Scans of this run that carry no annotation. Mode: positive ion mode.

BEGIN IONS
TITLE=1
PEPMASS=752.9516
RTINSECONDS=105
110.072 27
120.081 100
129.101 51
136.076 46
152.084 25
169.133 18
187.142 25
201.123 24
216.098 23
254.111 20
339.149 21
356.146 19
380.138 18
541.004 19
573.281 26
602.014 33
711.924 31
729.937 29
END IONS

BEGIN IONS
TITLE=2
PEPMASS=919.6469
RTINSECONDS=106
120.080 70
129.102 100
136.075 53
159.090 50
167.079 24
173.125 26
187.107 26
195.112 27
201.123 24
217.135 28
221.093 22
231.086 22
251.098 32
263.101 27
297.120 26
311.171 22
314.179 22
365.246 23
END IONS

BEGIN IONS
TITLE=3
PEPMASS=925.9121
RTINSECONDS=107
120.079 77
126.054 28
129.102 100
130.105 29
136.075 52
175.086 36
183.149 33
197.126 29
199.073 34
204.085 30
205.102 29
217.131 34
257.139 34
261.088 40
279.094 35
285.158 31
316.145 34
354.160 30
END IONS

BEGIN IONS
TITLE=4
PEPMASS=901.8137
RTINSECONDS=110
103.051 25
120.081 100
129.102 75
130.064 41
136.075 42
155.079 33
159.090 47
175.086 42
185.095 30
187.105 58
197.125 26
203.116 27
205.096 27
215.137 29
229.096 49
239.106 27
365.189 27
429.211 26
END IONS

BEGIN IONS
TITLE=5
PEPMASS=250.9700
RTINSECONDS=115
51.015 11
113.962 12
114.967 10
115.959 100
124.061 12
133.970 16
135.916 10
137.960 10
149.060 10
151.979 9
155.989 10
159.118 9
162.063 9
177.988 9
187.908 8
201.864 8
202.913 8
238.130 9
END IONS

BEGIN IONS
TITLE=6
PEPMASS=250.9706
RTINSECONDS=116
113.963 14
115.960 95
116.962 13
117.962 9
121.028 69
122.029 13
123.124 12
132.018 7
133.969 22
134.972 7
149.059 100
150.063 25
150.939 7
151.039 10
157.096 8
205.123 22
206.126 21
207.171 10
END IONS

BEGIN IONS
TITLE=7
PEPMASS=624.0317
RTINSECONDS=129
393.970 3
415.971 2
455.986 2
475.991 3
477.987 5
540.005 12
558.015 4
622.029 100
624.033 2
END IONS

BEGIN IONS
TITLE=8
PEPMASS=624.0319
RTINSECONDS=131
393.969 3
455.985 2
475.991 3
477.987 5
540.005 11
558.014 3
622.029 100
624.031 2
END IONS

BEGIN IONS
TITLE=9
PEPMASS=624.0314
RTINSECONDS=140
393.969 3
455.986 3
475.992 3
477.989 5
540.005 12
558.015 4
622.029 100
624.032 3
END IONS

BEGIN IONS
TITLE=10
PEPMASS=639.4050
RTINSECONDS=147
134.970 4
235.161 4
238.950 4
330.092 5
351.249 4
359.216 4
379.020 4
381.784 4
390.203 4
434.110 4
478.338 5
532.255 4
545.614 4
554.858 4
610.553 4
622.004 4
636.411 4
639.405 100
END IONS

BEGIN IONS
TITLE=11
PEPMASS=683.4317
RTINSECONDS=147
163.021 9
188.015 9
215.958 9
265.088 12
295.983 10
335.118 12
337.186 10
427.184 9
428.134 9
433.825 9
452.732 12
455.689 9
495.319 9
526.693 10
599.357 9
608.679 11
681.310 9
683.430 100
END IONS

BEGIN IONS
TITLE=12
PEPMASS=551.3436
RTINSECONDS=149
157.874 5
164.080 5
214.947 5
239.973 6
277.206 7
282.009 5
284.026 5
291.895 5
301.130 10
306.924 5
311.766 6
352.763 5
410.124 5
493.993 5
503.363 5
515.030 5
548.352 5
551.343 100
END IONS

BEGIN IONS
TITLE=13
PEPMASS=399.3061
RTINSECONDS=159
115.963 60
117.959 42
124.973 15
133.971 16
135.969 35
167.055 16
170.994 16
184.072 20
186.980 15
187.005 19
271.936 20
328.086 16
347.984 23
354.941 17
369.207 17
373.964 20
375.955 25
399.306 100
END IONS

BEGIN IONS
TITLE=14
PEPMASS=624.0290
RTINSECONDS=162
331.951 2
393.966 3
455.984 2
475.991 3
477.985 5
540.002 12
558.011 4
622.026 100
624.029 2
END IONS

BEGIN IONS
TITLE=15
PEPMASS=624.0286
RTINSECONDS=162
393.966 3
413.973 2
455.982 3
475.988 3
477.985 6
540.001 12
558.011 4
622.025 100
624.027 2
END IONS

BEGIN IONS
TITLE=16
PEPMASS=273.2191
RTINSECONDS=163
105.069 18
119.087 15
131.110 11
133.099 18
136.079 12
142.075 13
145.099 26
149.096 13
149.117 15
160.086 13
161.094 22
163.109 12
171.111 16
175.148 12
201.161 24
204.143 18
213.127 12
273.218 100
END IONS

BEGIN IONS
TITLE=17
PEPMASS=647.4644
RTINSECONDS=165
165.020 6
184.789 6
184.887 5
256.939 6
287.901 6
324.819 7
327.228 6
348.226 6
378.150 5
418.963 6
420.132 6
437.509 5
448.168 5
481.269 5
504.341 5
644.001 5
644.550 6
647.462 100
END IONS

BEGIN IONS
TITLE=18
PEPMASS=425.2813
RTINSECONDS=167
98.060 9
138.976 8
147.007 7
147.116 7
172.983 7
175.987 9
177.004 7
187.007 7
194.115 8
227.053 8
255.103 8
255.160 7
284.142 7
285.140 7
324.077 9
354.185 7
423.286 7
425.279 100
END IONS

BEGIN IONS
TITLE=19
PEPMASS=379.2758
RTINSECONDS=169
121.012 57
129.073 65
174.978 65
179.189 65
181.116 50
206.120 54
214.248 100
241.924 55
255.799 57
259.778 55
262.138 66
321.246 53
331.251 67
332.252 54
354.188 53
364.194 54
377.403 58
379.273 57
END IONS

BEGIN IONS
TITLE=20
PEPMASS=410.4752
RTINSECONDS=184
120.081 9
144.995 8
155.042 9
157.098 8
163.150 9
165.070 11
173.904 9
185.012 9
186.221 14
188.159 8
203.888 8
228.058 9
242.286 12
288.750 9
300.242 9
308.981 10
335.193 9
410.476 100
END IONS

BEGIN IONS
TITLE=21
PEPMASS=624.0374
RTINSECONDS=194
393.972 3
413.977 3
455.990 2
475.996 4
477.992 5
540.010 12
558.019 4
622.034 100
624.039 3
END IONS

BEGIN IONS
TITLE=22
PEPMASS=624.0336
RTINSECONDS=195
331.952 3
393.969 4
415.970 2
455.986 3
475.991 4
477.987 6
540.004 13
558.016 6
622.028 100
624.031 3
END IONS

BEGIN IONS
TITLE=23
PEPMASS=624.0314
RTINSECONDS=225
393.969 4
415.971 2
455.986 3
475.992 3
477.988 5
540.005 12
558.014 5
622.029 100
624.033 3
END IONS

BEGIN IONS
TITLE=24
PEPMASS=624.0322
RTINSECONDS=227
331.954 2
393.971 4
415.971 2
455.985 3
475.992 3
477.987 6
540.005 12
558.015 5
622.029 100
END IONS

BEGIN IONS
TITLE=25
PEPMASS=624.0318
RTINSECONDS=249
393.968 3
413.975 2
415.972 2
475.992 3
477.988 4
540.005 12
558.014 4
622.029 100
624.031 2
END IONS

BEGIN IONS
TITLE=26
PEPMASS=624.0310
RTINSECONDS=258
393.969 2
413.975 2
455.985 2
475.992 3
477.987 4
540.004 11
558.014 3
622.028 100
END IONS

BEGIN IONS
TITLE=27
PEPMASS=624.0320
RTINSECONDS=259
393.968 3
455.986 2
475.992 2
477.987 4
540.004 12
558.014 4
622.029 100
END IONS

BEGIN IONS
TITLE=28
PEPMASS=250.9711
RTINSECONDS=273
98.941 5
113.962 19
115.959 100
116.963 8
125.960 5
133.969 40
137.014 4
138.987 5
141.066 5
144.996 5
158.910 6
163.879 5
167.860 5
199.041 5
206.874 6
207.884 5
217.928 5
224.925 5
END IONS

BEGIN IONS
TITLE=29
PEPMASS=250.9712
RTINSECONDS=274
113.964 16
115.959 100
116.963 8
117.961 8
132.977 5
133.969 31
134.970 5
137.969 5
162.967 5
166.955 5
170.923 5
170.962 5
184.931 6
185.865 5
193.011 5
218.865 5
221.895 5
225.863 5
END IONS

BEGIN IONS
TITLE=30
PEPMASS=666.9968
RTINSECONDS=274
246.007 3
264.878 3
265.878 3
279.995 3
329.961 5
415.969 5
457.963 4
477.981 6
478.988 3
539.876 3
540.000 13
541.009 3
552.979 3
558.013 3
566.282 3
622.026 100
623.030 20
624.024 8
END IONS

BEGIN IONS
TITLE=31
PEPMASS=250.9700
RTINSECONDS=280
86.960 5
98.990 6
113.962 13
114.961 17
115.959 100
116.961 6
117.958 8
118.989 5
131.973 6
133.900 7
133.969 32
133.992 6
137.961 5
146.917 5
149.903 6
160.888 7
193.959 5
196.927 7
END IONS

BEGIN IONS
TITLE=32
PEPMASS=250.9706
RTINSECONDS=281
90.875 5
94.970 6
113.963 26
114.962 10
115.959 100
118.967 8
132.924 6
133.842 6
133.969 39
155.830 6
156.994 6
172.930 7
176.023 5
184.928 6
201.074 5
201.918 6
203.863 5
213.865 5
END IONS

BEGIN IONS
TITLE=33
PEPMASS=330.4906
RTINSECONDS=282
137.962 14
159.013 12
162.875 18
172.862 49
173.863 17
180.888 22
190.871 100
200.867 37
201.866 24
202.870 32
204.874 15
208.883 55
220.884 16
226.892 43
246.860 48
254.887 22
264.871 18
282.888 22
END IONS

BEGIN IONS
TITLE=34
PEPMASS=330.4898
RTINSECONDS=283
156.865 25
161.866 15
172.862 51
178.875 13
180.892 13
188.872 15
190.872 90
200.866 33
201.865 27
202.868 27
208.881 100
218.866 21
226.892 40
227.897 15
236.875 14
246.859 28
264.874 32
282.881 38
END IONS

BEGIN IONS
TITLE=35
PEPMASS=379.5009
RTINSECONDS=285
115.959 100
133.969 19
141.000 21
177.019 23
204.889 35
204.975 28
243.941 14
245.934 25
246.883 14
263.950 18
289.947 17
290.924 15
313.207 26
331.220 24
331.956 21
335.164 35
355.194 20
373.952 26
END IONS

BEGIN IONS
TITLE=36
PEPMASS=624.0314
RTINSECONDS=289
393.969 3
455.985 2
475.991 3
477.987 4
540.004 11
558.013 4
622.029 100
624.030 2
END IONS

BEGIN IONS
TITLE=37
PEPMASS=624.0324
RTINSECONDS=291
393.969 3
455.986 2
475.991 3
477.987 4
540.004 11
558.015 3
622.029 100
624.031 2
END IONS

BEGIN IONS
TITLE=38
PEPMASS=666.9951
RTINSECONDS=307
168.002 5
264.128 5
268.922 4
289.939 4
415.970 5
457.991 4
475.991 5
523.622 4
540.006 13
541.024 4
558.109 4
582.018 4
602.023 9
621.604 4
622.026 100
622.107 5
623.030 24
624.028 5
END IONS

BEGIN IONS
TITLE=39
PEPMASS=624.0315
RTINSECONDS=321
393.968 3
413.975 2
415.971 2
455.985 3
475.992 3
477.987 5
540.004 11
558.015 4
622.029 100
624.032 3
END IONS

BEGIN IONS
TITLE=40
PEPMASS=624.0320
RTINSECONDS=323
393.969 3
455.985 2
475.991 3
477.988 5
540.004 12
558.015 4
622.029 100
END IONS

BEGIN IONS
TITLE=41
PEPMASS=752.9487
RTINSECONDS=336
120.080 100
129.102 88
130.066 33
130.102 26
132.077 32
136.074 30
142.079 21
152.140 25
159.092 49
170.060 30
189.082 22
231.113 28
276.180 21
277.112 30
602.020 22
709.929 31
711.932 32
729.937 36
END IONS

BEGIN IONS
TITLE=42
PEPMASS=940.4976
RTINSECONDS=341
102.056 16
120.080 100
129.102 64
201.123 24
215.137 19
216.097 38
242.148 18
259.107 29
630.417 20
716.440 29
716.943 24
772.982 17
773.486 16
823.508 24
824.010 17
824.512 15
840.391 15
889.530 16
END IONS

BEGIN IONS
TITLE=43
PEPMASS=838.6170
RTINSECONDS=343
110.071 59
120.081 73
129.101 100
136.077 43
142.125 27
159.090 32
160.080 26
197.128 29
199.079 26
207.113 29
215.138 28
226.077 26
229.119 26
259.104 26
356.134 40
669.352 30
810.459 28
824.011 27
END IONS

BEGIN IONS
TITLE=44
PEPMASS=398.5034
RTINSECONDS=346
99.038 13
115.960 100
131.976 13
133.970 29
160.987 19
212.026 14
229.921 20
243.943 14
247.933 20
287.966 23
295.980 13
309.945 17
311.951 27
313.941 15
332.939 17
375.956 16
393.968 15
395.957 22
END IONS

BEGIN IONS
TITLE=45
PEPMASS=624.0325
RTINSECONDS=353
393.969 3
413.976 3
455.985 3
475.993 3
477.987 5
540.004 12
558.014 4
622.029 100
624.033 3
END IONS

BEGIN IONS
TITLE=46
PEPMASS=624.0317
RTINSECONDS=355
393.969 3
413.975 2
415.970 3
455.986 2
475.991 3
477.988 5
540.005 13
558.014 4
622.029 100
624.033 2
END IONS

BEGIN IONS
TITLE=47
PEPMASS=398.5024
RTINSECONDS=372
115.961 100
116.972 21
117.962 21
131.973 21
133.969 43
163.013 22
196.958 21
212.915 23
243.940 20
247.933 37
267.939 28
271.928 20
292.927 20
294.931 21
311.945 24
331.950 42
355.958 24
373.964 35
END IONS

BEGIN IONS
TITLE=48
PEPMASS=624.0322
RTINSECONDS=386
393.969 4
413.976 2
415.970 3
455.987 3
475.992 3
477.988 5
540.005 13
558.015 4
622.029 100
END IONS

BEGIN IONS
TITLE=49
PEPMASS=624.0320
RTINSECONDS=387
393.970 4
413.975 2
455.987 3
475.993 3
477.989 5
540.004 12
558.015 4
622.029 100
END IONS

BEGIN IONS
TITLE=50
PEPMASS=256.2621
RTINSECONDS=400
97.099 14
115.964 35
117.069 15
124.061 14
130.999 19
143.016 14
145.104 17
155.146 15
158.978 28
163.079 19
167.080 16
185.009 32
190.997 14
192.874 17
210.881 39
226.895 14
235.890 18
256.262 100
END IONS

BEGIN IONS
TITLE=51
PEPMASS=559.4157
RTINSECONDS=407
124.044 8
237.088 9
280.181 9
285.127 8
301.210 30
302.215 8
314.149 10
315.825 10
316.900 10
324.127 8
334.970 11
336.208 11
368.307 10
373.271 9
378.733 8
515.382 11
519.329 9
559.413 100
END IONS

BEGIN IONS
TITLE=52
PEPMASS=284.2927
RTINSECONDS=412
97.065 13
116.104 11
134.095 33
157.104 11
192.872 19
204.860 13
204.894 12
210.885 31
211.883 10
212.879 16
215.888 23
217.883 12
220.866 21
228.894 21
230.862 12
233.900 12
238.875 14
284.293 100
END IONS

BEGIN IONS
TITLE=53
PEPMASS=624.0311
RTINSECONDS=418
393.969 4
413.975 2
455.985 2
475.991 4
477.988 5
540.004 12
558.015 4
622.028 100
624.032 3
END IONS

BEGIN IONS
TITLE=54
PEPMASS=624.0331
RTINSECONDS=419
393.969 4
455.988 3
475.992 3
477.989 5
540.004 13
558.015 4
622.029 100
624.032 2
END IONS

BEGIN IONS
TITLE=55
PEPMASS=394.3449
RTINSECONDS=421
97.082 2
113.056 2
134.096 13
135.097 2
150.066 2
167.037 2
170.096 2
174.987 2
181.097 2
184.071 4
184.987 2
188.037 2
230.134 2
314.738 2
322.248 5
323.259 4
365.216 2
394.345 100
END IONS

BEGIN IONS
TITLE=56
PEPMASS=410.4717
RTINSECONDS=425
116.972 12
125.002 12
127.984 13
137.133 12
138.063 12
151.981 12
184.071 13
209.084 13
213.163 12
214.251 29
264.268 12
267.944 12
298.825 13
299.785 13
325.141 12
326.120 12
339.281 14
410.470 100
END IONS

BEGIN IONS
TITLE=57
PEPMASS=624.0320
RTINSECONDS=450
393.969 3
413.976 2
455.986 3
475.993 3
477.986 5
540.005 12
558.017 4
622.029 100
624.033 3
END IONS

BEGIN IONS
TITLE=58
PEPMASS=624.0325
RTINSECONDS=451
331.952 2
393.969 4
413.977 2
415.971 2
455.986 3
475.991 3
477.988 5
540.005 13
558.016 5
622.029 100
END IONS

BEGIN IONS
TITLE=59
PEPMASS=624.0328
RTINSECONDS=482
393.969 3
413.976 2
455.986 2
475.992 2
477.987 5
540.005 12
558.014 4
622.029 100
END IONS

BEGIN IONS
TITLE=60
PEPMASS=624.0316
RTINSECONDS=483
393.969 3
413.974 2
455.986 3
475.992 3
477.989 4
540.005 12
558.015 4
622.029 100
624.031 2
END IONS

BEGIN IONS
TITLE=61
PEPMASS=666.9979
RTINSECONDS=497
136.059 10
187.111 6
312.938 5
331.954 8
388.109 5
393.966 14
415.373 6
423.829 6
469.131 5
474.381 5
483.311 5
539.161 8
540.007 16
552.624 5
572.006 6
602.012 7
622.028 100
623.030 18
END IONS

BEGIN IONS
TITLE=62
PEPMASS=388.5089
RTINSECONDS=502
97.967 31
115.959 100
133.970 70
158.982 24
213.035 27
224.974 20
228.846 20
233.008 28
247.934 26
250.901 19
267.937 19
286.959 19
294.756 21
295.977 26
334.937 22
337.745 19
373.957 28
375.958 29
END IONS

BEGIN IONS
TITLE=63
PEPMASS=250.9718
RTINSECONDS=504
57.016 5
113.964 14
115.932 6
115.959 100
116.960 12
117.961 6
131.986 5
133.969 27
151.978 6
158.928 5
176.892 5
184.967 9
188.966 6
192.911 6
207.879 6
210.103 5
240.858 6
243.873 5
END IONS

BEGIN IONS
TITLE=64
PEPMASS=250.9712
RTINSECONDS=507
107.146 6
112.902 5
113.965 10
114.962 9
115.959 100
116.020 6
117.957 5
133.969 22
143.964 5
152.926 5
167.919 6
173.988 5
174.904 6
185.928 12
188.967 6
189.922 7
193.975 5
208.883 5
END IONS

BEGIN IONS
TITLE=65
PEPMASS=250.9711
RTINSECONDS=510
113.964 15
114.962 18
115.959 100
127.890 7
133.969 36
138.900 7
138.959 7
140.998 8
151.947 8
160.906 7
167.917 6
174.898 10
178.134 8
185.920 8
188.910 7
192.942 7
197.874 8
206.971 7
END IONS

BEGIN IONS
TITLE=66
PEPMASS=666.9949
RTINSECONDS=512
264.869 6
266.903 3
309.823 4
333.800 3
346.731 3
351.951 3
393.977 4
405.318 4
413.970 4
455.921 3
469.148 3
476.053 4
509.715 3
540.005 16
602.026 4
622.026 100
623.029 22
624.030 6
END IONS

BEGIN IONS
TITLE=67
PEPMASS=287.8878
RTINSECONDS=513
113.966 21
126.878 17
156.868 26
162.875 17
172.862 70
174.900 17
179.881 19
180.885 20
188.868 18
190.873 72
200.866 40
201.862 27
206.887 21
208.879 100
218.871 50
226.891 46
227.891 22
248.899 19
END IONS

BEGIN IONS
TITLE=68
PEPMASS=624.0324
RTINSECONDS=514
393.968 3
455.986 2
475.994 2
477.988 4
540.005 11
558.015 3
622.029 100
END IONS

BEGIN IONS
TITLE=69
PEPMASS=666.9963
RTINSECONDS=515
252.907 4
284.701 4
297.308 4
321.837 4
377.932 3
393.968 4
413.970 4
431.199 4
449.944 5
532.778 4
540.006 11
582.011 4
602.011 7
622.025 100
622.920 4
623.029 15
623.149 4
624.032 6
END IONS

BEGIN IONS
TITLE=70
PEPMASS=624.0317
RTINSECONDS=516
393.969 2
455.985 2
475.992 3
477.988 4
540.004 11
558.014 3
622.028 100
624.032 2
END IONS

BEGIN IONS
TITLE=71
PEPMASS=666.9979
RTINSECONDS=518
125.996 4
292.935 5
353.964 4
413.972 4
470.087 3
477.985 5
477.991 6
520.000 5
540.004 16
540.999 4
558.016 4
602.011 6
621.401 3
622.026 100
623.027 20
624.027 7
628.228 3
632.105 4
END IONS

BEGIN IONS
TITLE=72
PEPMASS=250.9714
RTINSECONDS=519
109.969 4
113.964 10
114.962 7
115.959 100
116.959 5
117.960 7
130.974 4
133.969 24
134.969 9
151.981 4
152.943 5
157.982 5
172.001 5
199.850 4
203.903 4
204.914 5
208.918 5
214.910 4
END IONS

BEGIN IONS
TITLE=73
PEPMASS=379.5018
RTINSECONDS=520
105.991 17
115.959 100
133.971 26
140.996 18
176.889 17
177.980 17
229.917 36
230.921 16
271.931 23
296.839 20
311.950 19
313.941 17
314.848 16
331.212 24
337.188 18
353.965 22
355.193 24
375.955 18
END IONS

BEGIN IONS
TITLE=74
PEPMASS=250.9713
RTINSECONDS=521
98.963 6
100.930 6
113.960 7
115.930 6
115.959 100
116.958 6
117.960 10
133.969 16
133.993 8
135.972 8
159.030 8
172.975 6
185.926 9
208.950 6
211.855 6
223.872 13
227.960 6
228.953 6
END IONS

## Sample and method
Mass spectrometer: maXis
Study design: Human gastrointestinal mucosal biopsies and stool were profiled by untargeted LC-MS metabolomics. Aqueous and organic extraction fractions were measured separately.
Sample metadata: run type: blank; method: aqueous extract, maXis
Title: Human dataset
Tags: Human, Gastrointestinal tract
